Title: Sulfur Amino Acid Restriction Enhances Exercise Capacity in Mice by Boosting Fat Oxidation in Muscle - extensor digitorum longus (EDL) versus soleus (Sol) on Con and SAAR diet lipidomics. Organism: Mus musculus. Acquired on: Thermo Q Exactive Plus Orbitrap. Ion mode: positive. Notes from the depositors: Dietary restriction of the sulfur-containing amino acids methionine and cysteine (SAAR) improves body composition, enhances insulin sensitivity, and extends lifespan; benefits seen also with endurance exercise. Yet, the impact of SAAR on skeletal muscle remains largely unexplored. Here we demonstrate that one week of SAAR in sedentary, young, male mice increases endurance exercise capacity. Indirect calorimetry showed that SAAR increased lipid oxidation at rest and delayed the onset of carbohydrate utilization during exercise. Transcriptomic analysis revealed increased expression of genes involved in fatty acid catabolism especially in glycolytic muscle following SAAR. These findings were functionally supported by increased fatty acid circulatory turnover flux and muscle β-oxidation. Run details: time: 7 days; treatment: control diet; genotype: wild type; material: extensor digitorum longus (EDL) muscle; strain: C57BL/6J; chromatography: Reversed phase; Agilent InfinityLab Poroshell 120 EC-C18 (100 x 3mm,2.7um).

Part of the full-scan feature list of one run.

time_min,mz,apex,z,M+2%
5.74,675.320,2.8e5,-,-
5.77,607.294,2.3e5,-,-
5.79,404.300,2.9e5,-,-
5.81,337.205,2.2e5,-,-
5.84,380.191,2.2e5,-,-
5.88,253.143,8.2e5,-,-
5.88,277.140,2.2e5,-,-
5.93,581.373,2.5e5,-,-
5.95,261.109,1.4e6,1,-
5.95,317.174,4.1e5,-,-
5.95,590.287,3.2e5,-,-
5.95,537.346,3.0e5,-,-
6.00,454.264,6.3e5,-,-
6.00,516.250,2.9e5,-,-
6.00,517.262,2.3e5,-,-
6.00,479.304,2.1e5,-,-
6.02,394.222,1.3e6,1,-
6.02,438.259,2.9e5,-,-
6.02,287.164,2.9e5,-,-
6.02,641.394,2.4e5,-,-
6.02,297.169,2.3e5,-,-
6.05,386.253,1.2e6,-,-
6.05,482.296,5.6e5,-,-
6.05,266.172,5.6e5,-,-
6.05,360.180,4.6e5,-,-
6.05,532.245,3.3e5,-,-
6.05,567.312,3.1e5,-,-
6.05,289.143,2.4e5,-,-
6.05,344.243,2.4e5,-,-
6.07,325.143,6.5e5,-,-
6.07,379.215,4.8e5,-,-
6.07,367.172,4.7e5,-,-
6.07,435.278,3.5e5,-,-
6.07,343.154,3.5e5,-,-
6.07,597.936,2.9e5,-,-
6.09,539.326,3.9e5,-,-
6.09,461.294,2.5e5,-,-
6.09,513.267,2.2e5,-,-
6.12,342.191,4.9e5,-,-
6.12,457.204,4.0e5,-,-
6.14,332.206,3.1e5,-,-
6.19,270.148,5.8e5,-,-
6.19,377.215,3.5e5,-,-
6.19,738.464,2.9e5,-,-
6.21,316.248,4.7e5,-,-
6.23,716.407,1.2e6,-,-
6.23,778.406,6.0e5,-,-
6.23,820.453,3.1e5,-,-
6.26,756.437,2.2e6,1,-
6.26,630.333,2.0e6,1,-
6.26,896.469,1.7e6,1,-
6.26,704.370,1.2e6,1,-
6.26,827.388,8.5e5,-,-
6.26,830.474,6.9e5,1,-
6.26,744.401,6.6e5,-,-
6.26,774.448,5.5e5,-,-
6.26,970.506,5.1e5,-,-
6.26,686.359,4.4e5,-,-
6.26,733.362,4.2e5,-,-
6.26,742.385,4.0e5,-,-
6.26,876.479,3.8e5,-,-
6.26,671.368,3.8e5,-,-
6.26,704.421,3.6e5,-,-
6.26,293.175,3.4e5,-,-
6.26,422.202,3.2e5,-,-
6.28,596.328,1.8e6,1,-
6.28,672.380,1.5e6,1,-
6.28,730.422,1.4e6,1,-
6.28,702.390,1.3e6,1,-
6.28,802.443,8.5e5,1,-
6.28,678.406,8.1e5,-,-
6.28,746.417,7.4e5,-,-
6.28,594.312,7.0e5,-,-
6.28,708.416,5.5e5,-,-
6.28,736.448,5.2e5,-,-
6.28,603.299,5.2e5,-,-
6.28,353.172,4.2e5,-,-
6.28,734.431,3.8e5,-,-
6.28,744.437,3.6e5,-,-
6.28,708.453,3.5e5,-,-
6.28,507.336,3.5e5,-,-
6.28,548.379,3.4e5,-,-
6.28,577.378,3.3e5,-,-
6.28,607.388,3.0e5,-,-
6.30,642.369,2.1e6,1,-
6.30,638.374,1.7e6,1,-
6.30,728.406,1.5e6,1,-
6.30,700.411,1.4e6,1,-
6.30,638.338,1.3e6,1,-
6.30,712.411,1.2e6,-,-
6.30,670.401,1.1e6,1,-
6.30,530.332,9.3e5,-,-
6.30,604.369,8.9e5,-,-
6.30,786.448,7.2e5,-,-
6.30,646.380,6.1e5,-,-
6.30,654.333,5.3e5,-,-
6.30,608.400,5.2e5,-,-
6.30,717.410,4.2e5,-,-
6.30,778.458,3.2e5,-,-
6.33,564.301,1.6e6,1,-
6.33,804.422,1.1e6,-,-
6.33,652.354,1.1e6,-,-
6.33,680.421,7.6e5,-,-
6.33,686.395,7.0e5,-,-
6.33,714.427,6.8e5,-,-
6.33,580.297,6.6e5,-,-
6.33,654.406,5.6e5,-,-
6.33,621.252,5.4e5,-,-
6.33,664.427,5.1e5,-,-
6.33,814.479,4.9e5,-,-
6.33,878.459,4.8e5,-,-
6.33,650.338,4.7e5,-,-
6.33,514.301,4.4e5,-,-
6.33,529.262,4.3e5,-,-
6.33,754.458,4.1e5,-,-
6.35,626.374,1.9e6,1,-
6.35,737.356,1.4e6,-,-
6.35,253.179,1.3e6,-,-
6.35,740.442,1.2e6,1,-
6.35,578.317,1.1e6,-,-
6.35,626.338,1.1e6,-,-
6.35,880.474,1.0e6,-,-
6.35,726.391,9.1e5,-,-
6.35,567.312,8.8e5,-,-
6.35,668.349,6.7e5,-,-
6.35,700.375,6.1e5,-,-
6.35,659.325,5.7e5,-,-
6.35,708.380,5.2e5,-,-
6.35,452.285,5.2e5,-,-
6.35,800.427,5.1e5,-,-
6.35,414.248,4.8e5,-,-
6.35,449.258,4.7e5,-,-
6.35,746.380,4.1e5,-,-
6.35,860.484,3.9e5,-,-
6.35,624.322,3.5e5,-,-
6.37,663.319,2.1e6,1,-
6.37,416.264,2.0e6,1,-
6.37,612.359,1.5e6,1,-
6.37,341.232,9.6e5,-,-
6.37,710.396,9.3e5,-,-
6.37,684.380,7.7e5,-,-
6.37,662.411,7.1e5,-,-
6.37,672.344,6.5e5,-,-
6.37,811.393,5.6e5,-,-
6.37,587.304,3.9e5,-,-
6.40,730.385,2.1e6,1,-
6.40,640.390,1.5e6,1,-
6.40,610.379,1.0e6,-,-
6.40,400.305,9.9e5,-,-
6.40,344.243,9.6e5,-,-
6.40,429.248,8.6e5,-,-
6.40,547.215,8.3e5,-,-
6.40,345.190,7.7e5,-,-
6.40,506.260,7.4e5,-,-
6.40,784.432,6.7e5,-,-
6.40,520.275,6.4e5,-,-
6.40,790.443,5.9e5,-,-
6.40,684.417,5.7e5,-,-
6.40,588.338,5.4e5,-,-
6.40,585.288,5.0e5,-,-
6.40,805.425,4.8e5,-,-
6.40,858.469,4.7e5,-,-
6.40,698.432,4.5e5,-,-
6.40,648.359,4.4e5,-,-
6.40,660.380,4.3e5,-,-
6.40,782.417,4.0e5,-,-
6.40,728.370,3.8e5,-,-
6.40,643.329,3.7e5,-,-
6.40,652.317,3.7e5,-,-
6.40,724.375,3.6e5,-,-
6.42,564.338,2.0e6,1,-
6.42,586.343,1.2e6,-,-
6.42,267.159,1.2e6,-,-
6.42,578.354,1.0e6,-,-
6.42,490.265,9.3e5,-,-
6.42,598.307,9.0e5,-,-
6.42,498.342,7.2e5,-,-
6.42,604.354,6.8e5,-,-
6.42,518.296,5.9e5,-,-
6.42,738.358,5.3e5,-,-
6.42,623.347,4.5e5,-,-
6.42,586.358,3.9e5,-,-
6.42,411.237,3.8e5,-,-
6.42,530.296,3.8e5,-,-
6.44,538.322,2.0e6,1,-
6.44,536.343,1.4e6,1,-
6.44,472.327,1.3e6,-,-
6.44,493.276,1.3e6,-,-
6.44,552.338,1.2e6,-,-
6.44,610.343,1.1e6,-,-
6.44,504.280,1.1e6,-,-
6.44,580.369,1.1e6,-,-
6.44,562.322,1.0e6,-,-
6.44,420.222,9.2e5,-,-
6.44,721.362,7.4e5,-,-
6.44,636.395,7.1e5,-,-
6.44,327.216,7.0e5,-,-
6.44,616.353,6.6e5,-,-
6.44,661.304,5.8e5,-,-
6.44,425.214,4.9e5,-,-
6.44,517.262,4.6e5,-,-
6.44,339.216,4.6e5,-,-
6.44,397.222,4.2e5,-,-
6.44,623.383,4.1e5,-,-
6.44,399.237,4.1e5,-,-
6.44,638.411,3.7e5,-,-
6.47,536.306,1.4e6,-,-
6.47,552.301,1.3e6,-,-
6.47,590.354,1.3e6,-,-
6.47,530.317,1.3e6,-,-
6.47,620.364,1.1e6,-,-
6.47,647.325,1.1e6,-,-
6.47,636.359,1.1e6,-,-
6.47,650.411,1.0e6,1,-
6.47,562.359,9.5e5,-,-
6.47,560.343,9.3e5,-,-
6.47,473.178,9.2e5,-,-
6.47,546.327,8.4e5,-,-
6.47,594.385,8.3e5,-,-
6.47,624.395,8.3e5,-,-
6.47,588.374,7.7e5,-,-
6.47,634.380,7.5e5,-,-
6.47,378.248,6.7e5,-,-
6.47,372.274,6.6e5,-,-
6.47,380.227,6.4e5,-,-
6.47,354.300,6.2e5,-,-
6.47,724.448,6.1e5,-,-
6.47,668.422,5.4e5,-,-
6.47,687.356,5.0e5,-,-
6.47,602.353,4.8e5,-,-
6.47,330.227,4.4e5,-,-
6.47,460.254,3.8e5,-,-
6.49,478.265,1.6e6,-,-
6.49,542.317,1.4e6,-,-
6.49,573.288,1.1e6,-,-
6.49,446.275,1.1e6,-,-
6.49,520.348,1.1e6,-,-
6.49,398.290,9.8e5,-,-
6.49,466.300,5.1e5,-,-
6.49,618.348,4.8e5,-,-
6.49,415.232,4.6e5,-,-
6.49,390.212,3.8e5,-,-
6.51,936.501,1.5e6,1,-
6.51,441.209,1.4e6,-,-
6.51,367.172,1.3e6,-,-
6.51,524.270,1.1e6,-,-
6.51,401.217,5.5e5,-,-
6.51,515.285,5.3e5,-,-
6.51,443.225,5.1e5,-,-
6.51,446.238,4.0e5,-,-
6.54,462.305,1.7e6,-,-
6.54,325.201,1.5e6,-,-
6.54,255.159,1.5e6,-,-
6.54,450.322,9.7e5,-,-
6.54,275.164,8.3e5,-,-
6.54,564.374,6.0e5,-,-
6.54,342.227,5.7e5,-,-
6.54,496.311,5.5e5,-,-
6.54,518.369,4.3e5,-,-
6.56,468.280,2.1e6,-,-
6.56,520.312,1.0e6,-,-
6.56,499.251,9.7e5,-,-
6.56,396.274,8.7e5,-,-
6.56,867.419,6.1e5,-,-
6.56,404.227,6.0e5,-,-
6.56,549.347,5.2e5,-,-
6.56,342.264,4.7e5,-,-
6.58,550.359,1.5e6,1,-
6.58,576.374,1.3e6,1,-
6.58,328.212,8.9e5,-,-
6.58,430.243,8.6e5,-,-
6.58,824.391,6.5e5,-,-
6.58,438.321,5.9e5,-,-
6.58,572.379,5.8e5,-,-
6.58,491.305,5.6e5,-,-
6.58,337.201,5.5e5,-,-
6.58,557.293,5.0e5,-,-
6.58,441.248,5.0e5,-,-
6.58,526.322,3.8e5,-,-
6.61,793.383,1.1e6,1,-
6.61,327.180,6.9e5,-,-
6.61,420.295,6.6e5,-,-
6.61,634.416,5.3e5,-,-
6.61,319.191,4.2e5,-,-
6.61,410.290,4.1e5,-,-
6.61,842.474,4.1e5,-,-
6.61,478.338,3.7e5,-,-
6.63,382.243,1.6e6,1,-
6.63,920.506,9.6e5,-,-
6.63,307.190,9.5e5,-,-
6.63,773.436,8.8e5,-,-
6.63,304.212,7.6e5,-,-
6.63,440.300,6.8e5,-,-
6.63,528.353,5.7e5,-,-
6.63,770.453,5.5e5,-,-
6.63,634.343,5.3e5,-,-
6.63,452.285,4.7e5,-,-
6.63,497.236,4.5e5,-,-
6.63,444.259,4.5e5,-,-
6.63,851.425,4.4e5,-,-
6.63,425.214,4.4e5,-,-
6.63,477.325,3.9e5,-,-
6.63,412.269,3.6e5,-,-
6.63,578.390,3.5e5,-,-
6.65,490.301,2.1e6,-,-
6.65,488.322,1.8e6,1,-
6.65,388.269,1.7e6,-,-
6.65,502.337,1.6e6,1,-
6.65,719.346,1.5e6,1,-
6.65,846.469,1.4e6,1,-
6.65,606.348,1.4e6,1,-
6.65,414.285,1.4e6,-,-
6.65,460.326,1.3e6,-,-
6.65,364.233,1.3e6,-,-
6.65,548.307,1.3e6,-,-
6.65,516.353,1.3e6,-,-
6.65,500.322,1.2e6,-,-
6.65,514.338,1.1e6,-,-
6.65,699.399,9.8e5,-,-
6.65,486.342,9.6e5,-,-
6.65,796.469,9.6e5,1,-
6.65,703.351,8.7e5,-,-
6.65,752.406,8.6e5,-,-
6.65,444.332,8.5e5,-,-
6.65,486.306,8.5e5,-,-
6.65,386.290,8.2e5,-,-
6.65,358.222,8.1e5,-,-
6.65,652.390,8.0e5,-,-
6.65,470.348,7.8e5,-,-
6.65,474.270,7.8e5,-,-
6.65,629.314,7.6e5,-,-
6.65,542.369,7.0e5,-,-
6.65,502.301,6.9e5,-,-
6.65,412.305,6.9e5,-,-
6.65,534.363,6.9e5,-,-
6.65,385.222,6.6e5,-,-
6.65,544.348,6.4e5,-,-
6.65,768.438,6.4e5,-,-
6.65,742.422,6.2e5,-,-
6.65,367.211,5.8e5,-,-
6.65,321.206,5.8e5,-,-
6.65,392.264,5.7e5,-,-
6.65,618.385,5.5e5,-,-
6.65,504.353,5.5e5,-,-
6.65,464.321,5.2e5,-,-
6.65,665.394,5.2e5,-,-
6.65,726.427,4.9e5,-,-
6.65,396.311,4.8e5,-,-
6.65,572.343,4.7e5,-,-
6.65,434.311,4.6e5,-,-
6.65,546.291,4.2e5,-,-
6.65,757.441,4.1e5,-,-
6.65,586.359,3.7e5,-,-
6.65,607.389,3.6e5,-,-
6.65,916.475,3.6e5,-,-
6.68,360.238,1.9e6,-,-
6.68,416.300,1.8e6,1,-
6.68,376.233,1.4e6,-,-
6.68,446.311,1.4e6,-,-
6.68,478.301,1.3e6,-,-
6.68,462.269,1.2e6,-,-
6.68,504.317,1.2e6,-,-
6.68,738.427,9.6e5,-,-
6.68,488.285,9.1e5,-,-
6.68,472.290,8.2e5,-,-
6.68,442.280,7.7e5,-,-
6.68,650.375,7.6e5,-,-
6.68,374.217,7.5e5,-,-
6.68,777.388,7.4e5,-,-
6.68,560.379,6.9e5,-,-
6.68,470.311,6.4e5,-,-
6.68,370.259,6.3e5,-,-
6.68,662.375,6.1e5,-,-
6.68,587.267,6.1e5,-,-
6.68,842.438,6.1e5,-,-
6.68,692.385,5.9e5,-,-
6.68,630.385,5.2e5,-,-
6.68,780.438,4.9e5,-,-
6.68,860.449,4.8e5,-,-
6.68,422.274,4.6e5,-,-
6.68,870.506,4.6e5,-,-
6.68,512.322,4.4e5,-,-
6.68,613.319,4.4e5,-,-
6.68,904.511,4.3e5,-,-
6.68,690.406,4.2e5,-,-
6.68,632.364,3.8e5,-,-
6.70,712.375,1.1e6,-,-
6.70,456.332,1.1e6,-,-
6.70,786.412,7.8e5,-,-
6.70,253.143,6.5e5,-,-
6.70,780.474,6.3e5,-,-
6.70,450.306,6.1e5,-,-
6.70,814.443,6.1e5,-,-
6.70,698.360,5.8e5,-,-
6.70,830.439,5.8e5,-,-
6.70,918.491,5.5e5,-,-
6.70,482.348,5.1e5,-,-
6.70,884.486,5.1e5,-,-
6.70,454.316,5.0e5,-,-
6.70,676.390,4.7e5,-,-
